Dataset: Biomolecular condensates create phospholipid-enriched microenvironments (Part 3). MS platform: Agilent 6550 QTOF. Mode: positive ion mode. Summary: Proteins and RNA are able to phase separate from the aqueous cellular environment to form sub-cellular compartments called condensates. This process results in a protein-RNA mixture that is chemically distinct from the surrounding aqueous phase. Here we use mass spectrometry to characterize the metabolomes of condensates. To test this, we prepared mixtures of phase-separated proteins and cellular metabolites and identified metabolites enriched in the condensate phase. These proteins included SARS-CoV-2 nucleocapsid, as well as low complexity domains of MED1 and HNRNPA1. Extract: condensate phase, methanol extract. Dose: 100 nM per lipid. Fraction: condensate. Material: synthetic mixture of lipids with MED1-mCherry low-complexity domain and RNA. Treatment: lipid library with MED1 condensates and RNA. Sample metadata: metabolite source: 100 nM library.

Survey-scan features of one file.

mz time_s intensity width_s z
768.539 87 4.0e5 7 1
208.169 87 2.1e5 13 -
434.313 87 2.1e5 13 1
398.241 87 1.8e5 10 -
198.185 87 1.3e5 11 -
773.494 87 1.2e5 4 1
173.132 87 6.8e4 11 -
421.318 87 6.0e4 10 -
338.343 88 7.2e6 15 1
675.677 88 6.8e5 15 1
209.154 88 1.6e5 13 1
191.143 88 8.1e4 11 -
399.248 89 7.8e4 9 -
352.321 90 3.1e5 10 1
310.310 90 1.6e5 11 1
415.211 90 1.5e5 12 1
354.336 90 1.3e5 10 1
432.238 90 5.2e4 12 -
336.326 91 5.6e5 9 1
387.190 91 8.7e4 8 1
334.310 91 7.0e4 14 1
350.319 92 7.2e4 4 -
368.315 92 6.0e4 13 1
294.205 93 3.1e5 5 -
422.383 93 1.5e5 6 1
448.363 93 1.1e5 4 -
266.211 93 1.1e5 6 -
277.180 93 5.6e4 5 -
370.331 93 5.3e4 9 -
394.352 94 3.9e5 5 1
377.325 94 1.4e5 5 1
492.389 95 1.2e5 4 1
380.337 95 8.8e4 6 1
256.226 95 7.0e4 9 1
444.379 95 6.2e4 22 1
458.348 95 4.7e4 5 -
466.410 96 5.3e5 5 1
228.196 97 1.3e6 16 1
438.379 97 8.1e5 5 1
452.394 97 1.1e5 5 1
